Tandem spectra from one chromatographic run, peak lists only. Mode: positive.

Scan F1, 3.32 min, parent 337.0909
<pre>
(70.0108, 377)
(101.9050, 310)
(110.0277, 999)
(129.0633, 267)
(179.9334, 363)
(197.9462, 830)
(215.9584, 676)
(244.1432, 449)
(274.9551, 214)
(337.0948, 239)
</pre>

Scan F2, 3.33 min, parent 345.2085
<pre>
(70.0112, 244)
(104.9868, 100)
(110.0277, 999)
(163.0417, 122)
(178.1036, 182)
(183.1176, 161)
(223.1310, 696)
(229.1297, 344)
(244.1454, 105)
(251.1297, 644)
</pre>

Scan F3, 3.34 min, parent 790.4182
<pre>
(120.0397, 95)
(229.1310, 595)
(233.1058, 190)
(261.1032, 252)
(286.1592, 294)
(383.2183, 999)
(384.2220, 294)
(408.1822, 113)
(530.2943, 182)
(790.4197, 817)
</pre>

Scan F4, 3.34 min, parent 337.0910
<pre>
(70.0122, 339)
(101.9035, 257)
(110.0281, 999)
(120.0403, 358)
(147.0771, 242)
(179.9320, 513)
(197.9475, 691)
(215.9589, 739)
(244.1443, 463)
(337.0904, 433)
</pre>

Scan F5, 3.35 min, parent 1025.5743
<pre>
(455.2552, 179)
(472.2314, 127)
(583.3217, 238)
(682.3946, 710)
(683.3953, 373)
(781.4606, 142)
(827.4417, 260)
(828.4398, 133)
(926.5063, 166)
(1025.5762, 999)
</pre>

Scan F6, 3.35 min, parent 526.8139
<pre>
(70.0111, 78)
(86.0474, 90)
(169.1033, 54)
(229.1307, 999)
(230.1343, 160)
(313.6797, 72)
(398.7383, 115)
(441.7592, 70)
(442.2606, 97)
(523.3281, 82)
</pre>

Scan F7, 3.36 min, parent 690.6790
<pre>
(120.0407, 246)
(212.1150, 212)
(226.0928, 208)
(229.1318, 384)
(296.1416, 185)
(323.1559, 260)
(331.1481, 291)
(428.2051, 999)
(429.2108, 339)
(485.2344, 193)
</pre>

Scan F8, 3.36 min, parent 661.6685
<pre>
(120.0399, 153)
(229.1290, 112)
(244.1071, 601)
(269.0875, 140)
(296.1407, 117)
(341.1705, 999)
(342.1706, 167)
(380.1606, 111)
(485.2327, 137)
(526.2605, 106)
</pre>

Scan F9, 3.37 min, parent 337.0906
<pre>
(70.0114, 280)
(101.9044, 409)
(110.0282, 999)
(120.0391, 256)
(129.0616, 201)
(179.9326, 340)
(197.9462, 691)
(215.9597, 513)
(244.1434, 300)
(292.9663, 289)
</pre>

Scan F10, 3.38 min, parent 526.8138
<pre>
(70.0113, 188)
(86.0476, 117)
(129.0629, 58)
(155.0476, 64)
(229.1303, 999)
(230.1335, 156)
(254.1347, 66)
(313.6830, 67)
(441.7542, 105)
(442.2583, 67)
</pre>

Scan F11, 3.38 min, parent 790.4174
<pre>
(229.1300, 524)
(233.1054, 170)
(261.1035, 255)
(286.1616, 206)
(337.2128, 127)
(383.2179, 999)
(384.2225, 228)
(408.1877, 126)
(530.2943, 149)
(790.4164, 942)
</pre>

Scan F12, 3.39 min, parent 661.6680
<pre>
(120.0384, 168)
(244.1058, 647)
(245.1046, 145)
(263.1197, 94)
(278.1314, 152)
(341.1668, 999)
(342.1756, 160)
(380.1599, 127)
(395.2148, 201)
(485.2467, 113)
</pre>

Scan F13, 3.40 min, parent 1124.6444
<pre>
(344.1680, 125)
(455.2601, 109)
(583.3216, 442)
(584.3266, 134)
(781.4661, 448)
(782.4675, 181)
(926.5045, 999)
(927.5082, 478)
(928.5110, 127)
(1124.6454, 508)
</pre>

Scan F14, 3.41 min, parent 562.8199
<pre>
(171.1172, 740)
(199.0809, 454)
(199.1166, 385)
(227.0780, 814)
(229.0947, 291)
(245.1008, 378)
(342.1690, 521)
(344.1693, 999)
(455.2602, 683)
(472.2856, 301)
</pre>

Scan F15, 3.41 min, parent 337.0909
<pre>
(101.9042, 401)
(110.0280, 999)
(119.9181, 278)
(129.0625, 418)
(179.9342, 493)
(197.9457, 637)
(215.9602, 862)
(244.1452, 323)
(292.9678, 267)
(337.0926, 354)
</pre>

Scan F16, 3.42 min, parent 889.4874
<pre>
(217.1074, 84)
(229.1311, 276)
(245.1067, 100)
(263.1187, 101)
(286.1573, 89)
(383.2187, 999)
(384.2215, 210)
(627.3505, 373)
(628.3549, 148)
(889.4907, 181)
</pre>

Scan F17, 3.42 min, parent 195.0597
<pre>
(72.8851, 85)
(83.0091, 62)
(108.9970, 62)
(110.0281, 261)
(123.0015, 120)
(132.9183, 183)
(138.0287, 999)
(142.9194, 100)
(150.9326, 322)
(195.0589, 254)
</pre>

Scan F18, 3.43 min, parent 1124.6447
<pre>
(344.1710, 120)
(455.2583, 157)
(583.3230, 388)
(584.3280, 144)
(781.4667, 446)
(782.4690, 239)
(926.5052, 999)
(927.5081, 524)
(928.5109, 139)
(1124.6436, 458)
</pre>

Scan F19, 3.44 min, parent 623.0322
<pre>
(331.9396, 109)
(393.9603, 138)
(413.9689, 89)
(415.9634, 109)
(455.9799, 135)
(475.9869, 190)
(477.9837, 332)
(540.0035, 739)
(558.0139, 265)
(623.0318, 999)
</pre>

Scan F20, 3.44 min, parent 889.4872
<pre>
(217.1084, 88)
(229.1315, 304)
(245.1055, 88)
(263.1200, 104)
(360.1813, 99)
(383.2182, 999)
(384.2226, 237)
(627.3514, 384)
(628.3552, 144)
(889.4920, 230)
</pre>

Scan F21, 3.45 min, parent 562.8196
<pre>
(171.1180, 999)
(199.0802, 623)
(199.1154, 590)
(227.0795, 853)
(245.1037, 620)
(342.1645, 455)
(344.1672, 920)
(455.2577, 885)
(456.2611, 381)
(472.2836, 496)
</pre>

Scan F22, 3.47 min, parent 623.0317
<pre>
(331.9382, 95)
(393.9600, 149)
(413.9682, 143)
(415.9627, 120)
(455.9810, 151)
(475.9872, 187)
(477.9840, 285)
(540.0028, 898)
(558.0139, 305)
(623.0325, 999)
</pre>

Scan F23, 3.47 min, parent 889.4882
<pre>
(229.1290, 209)
(245.1059, 147)
(263.1177, 146)
(286.1561, 126)
(360.1784, 137)
(383.2174, 999)
(384.2201, 240)
(627.3493, 458)
(628.3544, 145)
(889.4862, 239)
</pre>

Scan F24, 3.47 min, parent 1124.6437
<pre>
(342.1704, 140)
(344.1751, 136)
(583.3223, 338)
(653.4168, 132)
(781.4670, 549)
(782.4686, 368)
(926.5051, 999)
(927.5070, 739)
(928.5145, 166)
(1124.6511, 534)
</pre>

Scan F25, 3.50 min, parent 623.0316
<pre>
(331.9388, 110)
(393.9599, 162)
(413.9670, 103)
(415.9626, 102)
(455.9808, 147)
(475.9866, 159)
(477.9842, 315)
(540.0026, 823)
(558.0146, 281)
(623.0320, 999)
</pre>

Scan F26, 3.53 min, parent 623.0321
<pre>
(331.9385, 88)
(393.9609, 185)
(413.9678, 96)
(415.9630, 91)
(455.9806, 157)
(475.9887, 150)
(477.9834, 281)
(540.0039, 769)
(558.0151, 296)
(623.0318, 999)
</pre>

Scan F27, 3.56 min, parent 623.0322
<pre>
(331.9390, 118)
(393.9591, 192)
(413.9684, 109)
(415.9630, 119)
(455.9816, 170)
(475.9872, 193)
(477.9828, 349)
(540.0037, 839)
(558.0145, 326)
(623.0318, 999)
</pre>

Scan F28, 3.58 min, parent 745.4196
<pre>
(169.1015, 633)
(229.1309, 999)
(230.1322, 108)
(338.1213, 347)
(409.1995, 306)
(437.1953, 762)
(438.1989, 203)
(550.2857, 148)
(607.3051, 92)
(686.4038, 94)
</pre>

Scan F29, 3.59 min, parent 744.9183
<pre>
(169.1014, 565)
(197.0989, 176)
(229.1307, 999)
(230.1327, 142)
(338.1194, 343)
(409.2003, 509)
(437.1959, 506)
(438.1968, 99)
(550.2830, 125)
(624.8742, 101)
</pre>

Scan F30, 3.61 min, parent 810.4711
<pre>
(183.0842, 56)
(195.0852, 61)
(200.1138, 136)
(229.1208, 49)
(244.1077, 72)
(263.1189, 416)
(360.1801, 999)
(361.1836, 479)
(459.2529, 65)
(638.3350, 65)
</pre>

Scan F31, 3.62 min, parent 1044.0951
<pre>
(245.0909, 999)
(246.0933, 137)
(342.1696, 58)
(373.1620, 101)
(583.3250, 272)
(584.3261, 83)
(827.4356, 407)
(828.4397, 164)
(829.4392, 59)
(865.4908, 59)
</pre>

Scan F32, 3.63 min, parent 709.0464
<pre>
(86.0482, 126)
(155.0842, 276)
(183.0815, 188)
(200.1130, 999)
(228.1113, 331)
(245.0904, 144)
(308.1839, 118)
(633.0047, 193)
(633.3335, 437)
(633.6724, 145)
</pre>

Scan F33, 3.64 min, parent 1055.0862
<pre>
(228.1082, 152)
(245.0923, 999)
(246.0974, 152)
(583.3264, 190)
(818.9660, 137)
(827.4309, 351)
(849.4191, 179)
(941.0110, 348)
(941.5142, 395)
(942.0140, 173)
</pre>

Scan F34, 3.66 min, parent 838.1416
<pre>
(245.0906, 999)
(246.0963, 167)
(453.2331, 133)
(455.2569, 164)
(583.3245, 339)
(584.3264, 125)
(638.3511, 115)
(653.3607, 152)
(654.3638, 139)
(827.4351, 149)
</pre>

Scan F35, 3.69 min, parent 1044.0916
<pre>
(245.0911, 999)
(246.0957, 126)
(373.1561, 95)
(472.2854, 84)
(583.3217, 301)
(584.3284, 124)
(827.4338, 469)
(828.4347, 189)
(829.4455, 79)
(1032.6155, 104)
</pre>

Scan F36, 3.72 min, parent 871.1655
<pre>
(227.0796, 233)
(342.1684, 112)
(344.1682, 999)
(345.1697, 170)
(453.2427, 174)
(583.3227, 468)
(584.3237, 150)
(635.3517, 105)
(638.3540, 143)
(653.3655, 252)
</pre>

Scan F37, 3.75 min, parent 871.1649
<pre>
(226.0933, 101)
(227.0792, 181)
(344.1690, 999)
(345.1724, 173)
(453.2357, 91)
(455.2659, 81)
(583.3216, 377)
(584.3270, 190)
(638.3550, 98)
(653.3646, 263)
</pre>

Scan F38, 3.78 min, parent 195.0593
<pre>
(70.9034, 87)
(83.0116, 101)
(90.9017, 77)
(110.0272, 243)
(123.0025, 194)
(132.9187, 374)
(138.0287, 999)
(139.0316, 91)
(150.9348, 226)
(195.0585, 379)
</pre>

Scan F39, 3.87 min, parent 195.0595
<pre>
(83.0095, 67)
(108.9961, 73)
(110.0279, 204)
(123.0007, 66)
(132.9209, 190)
(138.0285, 999)
(142.9184, 84)
(150.9337, 209)
(168.9467, 54)
(195.0599, 251)
</pre>

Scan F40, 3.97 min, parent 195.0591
<pre>
(83.0090, 70)
(90.8994, 63)
(107.0047, 67)
(110.0286, 327)
(123.0018, 140)
(132.9186, 181)
(138.0283, 999)
(139.0263, 61)
(150.9332, 167)
(195.0583, 399)
</pre>

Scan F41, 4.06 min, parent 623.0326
<pre>
(393.9589, 150)
(413.9688, 113)
(415.9626, 105)
(455.9802, 134)
(475.9866, 157)
(477.9838, 330)
(540.0021, 803)
(541.0023, 112)
(558.0128, 282)
(623.0323, 999)
</pre>

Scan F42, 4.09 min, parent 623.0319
<pre>
(331.9408, 102)
(393.9603, 172)
(413.9699, 95)
(415.9616, 114)
(455.9808, 172)
(475.9851, 161)
(477.9853, 332)
(540.0029, 832)
(558.0149, 306)
(623.0312, 999)
</pre>

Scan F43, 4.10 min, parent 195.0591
<pre>
(72.8836, 66)
(83.0097, 62)
(110.0283, 323)
(123.0023, 159)
(124.0063, 53)
(132.9195, 167)
(138.0281, 999)
(142.9167, 82)
(150.9330, 390)
(195.0580, 150)
</pre>

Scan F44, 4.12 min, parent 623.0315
<pre>
(393.9609, 173)
(413.9674, 104)
(415.9631, 114)
(455.9802, 166)
(475.9890, 163)
(477.9839, 285)
(540.0034, 729)
(541.0062, 107)
(558.0134, 307)
(623.0322, 999)
</pre>

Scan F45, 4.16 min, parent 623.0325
<pre>
(393.9604, 141)
(413.9674, 114)
(415.9639, 109)
(455.9816, 136)
(475.9879, 136)
(477.9850, 300)
(540.0026, 770)
(541.0049, 107)
(558.0145, 293)
(623.0327, 999)
</pre>

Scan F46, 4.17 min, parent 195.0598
<pre>
(72.8844, 72)
(110.0278, 303)
(123.0031, 162)
(132.9194, 240)
(138.0282, 999)
(150.9331, 263)
(154.0370, 70)
(155.9405, 86)
(168.9466, 73)
(195.0589, 186)
</pre>

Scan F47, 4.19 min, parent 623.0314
<pre>
(393.9590, 144)
(413.9690, 95)
(415.9643, 92)
(455.9799, 126)
(475.9872, 145)
(477.9834, 308)
(540.0034, 765)
(541.0065, 90)
(558.0153, 285)
(623.0326, 999)
</pre>

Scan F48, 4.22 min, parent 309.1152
<pre>
(80.9852, 79)
(112.0420, 63)
(136.9370, 75)
(152.9097, 148)
(154.9057, 66)
(170.9246, 211)
(172.9213, 143)
(188.9368, 189)
(190.9364, 217)
(309.1158, 999)
</pre>

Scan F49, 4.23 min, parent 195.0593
<pre>
(72.8841, 147)
(110.0288, 238)
(123.0012, 211)
(132.9199, 314)
(138.0275, 999)
(139.0328, 100)
(150.9325, 443)
(154.0415, 91)
(155.9387, 92)
(195.0585, 377)
</pre>

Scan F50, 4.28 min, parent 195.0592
<pre>
(70.0128, 70)
(90.8990, 113)
(110.0276, 221)
(116.9476, 74)
(123.0031, 146)
(132.9205, 272)
(135.0048, 65)
(138.0287, 999)
(150.9330, 439)
(195.0594, 289)
</pre>

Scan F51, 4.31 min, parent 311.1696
<pre>
(111.0014, 90)
(149.0250, 71)
(152.9111, 64)
(153.0203, 319)
(181.0914, 95)
(188.9352, 85)
(191.0787, 155)
(209.0907, 999)
(210.0954, 114)
(237.0890, 149)
</pre>

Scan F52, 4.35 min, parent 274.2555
<pre>
(70.0116, 30)
(88.0274, 85)
(98.9304, 67)
(106.0424, 177)
(167.9228, 26)
(176.9558, 26)
(194.9714, 25)
(212.9570, 25)
(256.2396, 191)
(274.2560, 999)
</pre>

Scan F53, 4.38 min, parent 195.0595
<pre>
(90.9004, 140)
(110.0274, 325)
(123.0011, 305)
(130.9254, 89)
(132.9198, 181)
(138.0292, 999)
(139.0308, 96)
(150.9328, 416)
(168.9471, 116)
(195.0597, 237)
</pre>

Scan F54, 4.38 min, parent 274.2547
<pre>
(70.0084, 44)
(88.0280, 201)
(98.9299, 182)
(106.0425, 70)
(116.9445, 81)
(132.9215, 41)
(134.9577, 49)
(256.2434, 181)
(257.2478, 46)
(274.2550, 999)
</pre>

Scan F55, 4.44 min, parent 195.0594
<pre>
(70.9043, 113)
(72.8845, 74)
(83.0092, 105)
(90.8994, 89)
(110.0269, 173)
(123.0037, 82)
(132.9206, 108)
(138.0284, 999)
(150.9339, 211)
(195.0574, 191)
</pre>

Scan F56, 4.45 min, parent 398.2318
<pre>
(115.9185, 107)
(133.9312, 60)
(303.2497, 55)
(338.2539, 64)
(398.2318, 999)
</pre>

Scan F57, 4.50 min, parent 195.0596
<pre>
(68.9904, 71)
(83.0104, 81)
(110.0279, 213)
(123.0027, 158)
(132.9202, 191)
(138.0286, 999)
(142.9183, 55)
(150.9322, 233)
(168.9495, 81)
(195.0584, 263)
</pre>

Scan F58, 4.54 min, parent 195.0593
<pre>
(83.0096, 111)
(95.0030, 146)
(110.0276, 370)
(120.9869, 182)
(123.0018, 105)
(132.9187, 191)
(138.0281, 999)
(139.0321, 108)
(150.9331, 300)
(195.0623, 135)
</pre>

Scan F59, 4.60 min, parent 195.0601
<pre>
(95.0045, 98)
(98.9305, 84)
(100.8981, 73)
(110.0277, 165)
(120.9884, 122)
(123.0025, 87)
(132.9190, 245)
(138.0287, 999)
(150.9343, 300)
(195.0588, 274)
</pre>

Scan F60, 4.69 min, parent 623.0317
<pre>
(393.9596, 155)
(413.9685, 124)
(415.9646, 124)
(455.9813, 126)
(475.9868, 171)
(477.9837, 282)
(540.0018, 761)
(541.0045, 107)
(558.0131, 275)
(623.0314, 999)
</pre>

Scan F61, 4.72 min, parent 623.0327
<pre>
(331.9381, 97)
(393.9612, 171)
(413.9654, 141)
(415.9628, 113)
(455.9801, 178)
(475.9872, 183)
(477.9827, 414)
(540.0024, 828)
(558.0128, 306)
(623.0315, 999)
</pre>

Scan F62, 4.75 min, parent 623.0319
<pre>
(331.9401, 96)
(393.9613, 211)
(413.9679, 96)
(455.9821, 150)
(475.9911, 196)
(477.9825, 321)
(540.0023, 854)
(541.0052, 88)
(558.0158, 269)
(623.0318, 999)
</pre>

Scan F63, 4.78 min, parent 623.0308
<pre>
(331.9391, 110)
(393.9609, 188)
(413.9668, 146)
(415.9652, 127)
(455.9790, 186)
(475.9866, 194)
(477.9827, 432)
(540.0030, 951)
(558.0129, 329)
(623.0318, 999)
</pre>

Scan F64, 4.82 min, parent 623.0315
<pre>
(331.9408, 99)
(393.9602, 180)
(413.9688, 103)
(415.9627, 114)
(455.9820, 146)
(475.9872, 156)
(477.9842, 349)
(540.0020, 808)
(558.0148, 325)
(623.0322, 999)
</pre>

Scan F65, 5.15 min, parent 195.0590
<pre>
(72.8890, 60)
(83.0094, 53)
(110.0307, 53)
(111.0131, 52)
(116.9434, 53)
(123.0007, 150)
(132.9198, 139)
(138.0287, 999)
(150.9335, 107)
(195.0594, 274)
</pre>

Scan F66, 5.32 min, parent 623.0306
<pre>
(331.9397, 98)
(393.9582, 104)
(413.9698, 140)
(415.9624, 125)
(455.9792, 151)
(475.9893, 210)
(477.9846, 342)
(540.0031, 749)
(558.0131, 305)
(623.0323, 999)
</pre>

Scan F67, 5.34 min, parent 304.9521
<pre>
(91.0063, 709)
(92.0103, 101)
(212.2112, 999)
(213.2162, 283)
(222.9436, 53)
(228.2070, 39)
</pre>

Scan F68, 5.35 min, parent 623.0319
<pre>
(393.9624, 110)
(413.9669, 95)
(415.9659, 98)
(455.9778, 118)
(475.9878, 132)
(477.9832, 266)
(540.0031, 788)
(541.0054, 96)
(558.0154, 207)
(623.0331, 999)
</pre>

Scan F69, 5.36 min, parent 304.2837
<pre>
(91.0064, 678)
(92.0103, 138)
(212.2116, 999)
(213.2153, 94)
(228.2092, 38)
(304.2826, 674)
</pre>

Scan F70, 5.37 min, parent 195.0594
<pre>
(100.9007, 55)
(107.0033, 84)
(110.0293, 121)
(123.0015, 121)
(132.9178, 86)
(138.0283, 999)
(148.9397, 59)
(150.9342, 75)
(195.0596, 182)
</pre>

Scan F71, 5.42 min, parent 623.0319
<pre>
(393.9579, 111)
(413.9681, 104)
(415.9632, 110)
(455.9797, 177)
(475.9864, 141)
(477.9821, 298)
(540.0027, 760)
(541.0044, 102)
(558.0139, 297)
(623.0311, 999)
</pre>

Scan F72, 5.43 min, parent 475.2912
<pre>
(128.9128, 70)
(251.0247, 810)
(252.0285, 166)
(307.0938, 999)
(308.0978, 162)
(309.0976, 50)
(363.1605, 707)
(364.1582, 191)
(419.2299, 58)
(473.3437, 36)
</pre>

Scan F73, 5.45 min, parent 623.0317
<pre>
(331.9354, 58)
(393.9617, 193)
(415.9659, 95)
(455.9813, 137)
(475.9882, 168)
(477.9823, 255)
(540.0023, 683)
(541.0055, 99)
(558.0131, 325)
(623.0326, 999)
</pre>

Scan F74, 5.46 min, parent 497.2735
<pre>
(104.9484, 61)
(128.9187, 31)
(385.1510, 45)
(441.2121, 310)
(442.2257, 46)
(497.2768, 999)
</pre>

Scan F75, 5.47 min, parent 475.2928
<pre>
(104.9486, 55)
(174.9841, 59)
(251.0251, 863)
(252.0277, 109)
(307.0934, 999)
(308.0946, 170)
(363.1599, 916)
(364.1661, 230)
(419.2277, 93)
(473.3376, 156)
</pre>

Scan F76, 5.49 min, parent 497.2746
<pre>
(104.9565, 26)
(121.0611, 26)
(186.9642, 34)
(337.0937, 30)
(441.2075, 271)
(442.2037, 45)
(442.2251, 46)
(494.5617, 28)
(497.2736, 999)
</pre>

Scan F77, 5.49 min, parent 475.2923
<pre>
(174.9840, 33)
(251.0254, 848)
(252.0269, 99)
(269.0386, 55)
(307.0945, 999)
(308.0967, 173)
(363.1602, 986)
(364.1650, 183)
(419.2247, 65)
(473.3413, 89)
</pre>

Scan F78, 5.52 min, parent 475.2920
<pre>
(174.9897, 33)
(251.0249, 899)
(252.0303, 103)
(307.0931, 999)
(308.0959, 207)
(363.1605, 984)
(364.1662, 190)
(419.2230, 72)
(420.2316, 36)
(473.3402, 43)
</pre>

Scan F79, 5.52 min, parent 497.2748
<pre>
(122.9990, 20)
(186.9675, 30)
(282.0630, 20)
(365.1621, 21)
(385.1432, 38)
(441.2099, 221)
(442.2111, 77)
(497.2744, 999)
</pre>

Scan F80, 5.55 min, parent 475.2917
<pre>
(147.0820, 33)
(174.9853, 22)
(251.0250, 748)
(252.0290, 106)
(307.0933, 999)
(308.0960, 163)
(363.1599, 914)
(364.1637, 218)
(419.2251, 54)
(473.3445, 37)
</pre>

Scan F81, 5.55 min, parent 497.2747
<pre>
(104.9482, 24)
(128.9183, 15)
(186.9673, 26)
(246.9274, 12)
(357.1346, 11)
(385.1466, 26)
(441.2083, 250)
(442.2127, 83)
(497.2756, 999)
</pre>

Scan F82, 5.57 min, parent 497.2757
<pre>
(104.9512, 14)
(186.9634, 13)
(309.1045, 10)
(365.1706, 8)
(385.1478, 16)
(386.1516, 10)
(441.2105, 334)
(442.2112, 62)
(443.2256, 12)
(497.2760, 999)
</pre>

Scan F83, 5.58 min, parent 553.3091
<pre>
(228.9626, 48)
(251.0256, 170)
(307.0938, 551)
(308.0971, 102)
(363.1612, 999)
(364.1640, 258)
(365.1708, 41)
(419.2270, 342)
(420.2300, 78)
(475.2920, 55)
</pre>

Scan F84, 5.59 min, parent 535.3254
<pre>
(251.0265, 194)
(307.0921, 420)
(308.1002, 59)
(363.1602, 659)
(364.1646, 133)
(419.2278, 208)
(441.2111, 150)
(475.2924, 57)
(497.2750, 999)
(498.2775, 200)
</pre>

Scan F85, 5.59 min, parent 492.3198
<pre>
(104.9489, 67)
(184.8581, 68)
(251.0255, 354)
(307.0941, 680)
(308.0940, 59)
(363.1603, 999)
(364.1663, 291)
(419.2255, 128)
(441.2102, 159)
(475.2881, 68)
</pre>

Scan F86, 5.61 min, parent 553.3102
<pre>
(228.9589, 104)
(251.0256, 295)
(307.0919, 493)
(308.0932, 78)
(363.1610, 999)
(364.1649, 178)
(419.2282, 248)
(420.2213, 72)
(421.2374, 35)
(475.2916, 57)
</pre>

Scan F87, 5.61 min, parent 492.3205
<pre>
(104.9473, 322)
(186.9659, 114)
(244.9305, 65)
(251.0270, 176)
(307.0944, 409)
(308.0952, 75)
(363.1600, 999)
(364.1647, 312)
(419.2242, 208)
(441.2100, 164)
</pre>

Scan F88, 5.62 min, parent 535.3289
<pre>
(128.9135, 112)
(251.0289, 135)
(307.0941, 488)
(363.1605, 999)
(364.1643, 230)
(419.2262, 357)
(441.2080, 174)
(475.2962, 86)
(497.2755, 944)
(498.2771, 350)
</pre>

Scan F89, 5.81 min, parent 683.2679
<pre>
(186.9641, 73)
(228.9629, 75)
(268.9767, 58)
(291.1403, 35)
(337.0928, 56)
(519.2602, 999)
(520.2620, 283)
(681.4238, 63)
</pre>

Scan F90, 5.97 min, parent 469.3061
<pre>
(162.0135, 30)
(184.8578, 110)
(242.8205, 38)
(469.3095, 999)
</pre>

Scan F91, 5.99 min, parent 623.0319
<pre>
(393.9619, 161)
(413.9675, 110)
(415.9651, 88)
(455.9786, 119)
(457.9708, 63)
(475.9865, 167)
(477.9852, 269)
(540.0032, 738)
(558.0123, 274)
(623.0312, 999)
</pre>

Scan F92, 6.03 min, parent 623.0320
<pre>
(228.9585, 126)
(393.9617, 166)
(413.9685, 95)
(455.9803, 124)
(475.9882, 141)
(477.9829, 267)
(540.0035, 873)
(541.0095, 90)
(558.0133, 200)
(623.0320, 999)
</pre>

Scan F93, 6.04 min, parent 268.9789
<pre>
(104.9473, 999)
(184.8560, 50)
(186.9671, 109)
</pre>

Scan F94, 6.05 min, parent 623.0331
<pre>
(228.9594, 105)
(393.9597, 183)
(413.9664, 81)
(455.9813, 122)
(475.9836, 152)
(477.9844, 246)
(540.0032, 674)
(541.0037, 79)
(558.0139, 288)
(623.0308, 999)
</pre>

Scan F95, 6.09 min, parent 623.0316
<pre>
(393.9634, 163)
(413.9678, 114)
(415.9608, 130)
(455.9836, 163)
(475.9875, 181)
(477.9814, 322)
(540.0023, 882)
(541.0046, 101)
(558.0116, 306)
(623.0303, 999)
</pre>

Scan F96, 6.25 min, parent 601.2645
<pre>
(104.9476, 76)
(184.8599, 177)
(185.8578, 43)
(226.8511, 74)
(346.7724, 40)
(348.8833, 36)
(519.2585, 999)
(520.2614, 362)
(521.2650, 48)
</pre>

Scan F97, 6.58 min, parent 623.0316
<pre>
(331.9364, 113)
(351.9486, 110)
(393.9598, 161)
(415.9660, 125)
(455.9777, 101)
(475.9894, 172)
(477.9850, 327)
(540.0035, 815)
(558.0135, 314)
(623.0326, 999)
</pre>

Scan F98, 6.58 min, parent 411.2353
<pre>
(104.9471, 88)
(184.8595, 402)
(186.9679, 65)
(223.0697, 53)
(329.2293, 999)
(330.2301, 241)
(331.2312, 52)
(351.1631, 53)
(409.1762, 66)
(411.2371, 53)
</pre>

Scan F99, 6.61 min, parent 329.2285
<pre>
(104.9489, 199)
(181.0511, 75)
(184.8592, 999)
(185.8613, 109)
(186.8555, 55)
(197.0484, 48)
(255.1017, 53)
(327.3696, 108)
(329.2302, 67)
</pre>

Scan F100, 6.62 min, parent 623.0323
<pre>
(184.8600, 159)
(393.9569, 165)
(413.9608, 100)
(455.9799, 136)
(475.9872, 108)
(477.9846, 312)
(540.0035, 781)
(541.0070, 102)
(558.0120, 235)
(623.0317, 999)
</pre>

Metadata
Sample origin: Akkermansia muciniphila
Mass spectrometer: impact HD
Preparation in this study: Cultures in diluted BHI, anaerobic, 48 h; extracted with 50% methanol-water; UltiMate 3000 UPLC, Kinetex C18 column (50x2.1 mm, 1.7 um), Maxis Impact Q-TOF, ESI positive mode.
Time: 48 h
Setting: anaerobic
Extract: 50% methanol-water
Medium: diluted BHI
Strain: ATCC BAA-835
Treatment: no supplement (control)
Study: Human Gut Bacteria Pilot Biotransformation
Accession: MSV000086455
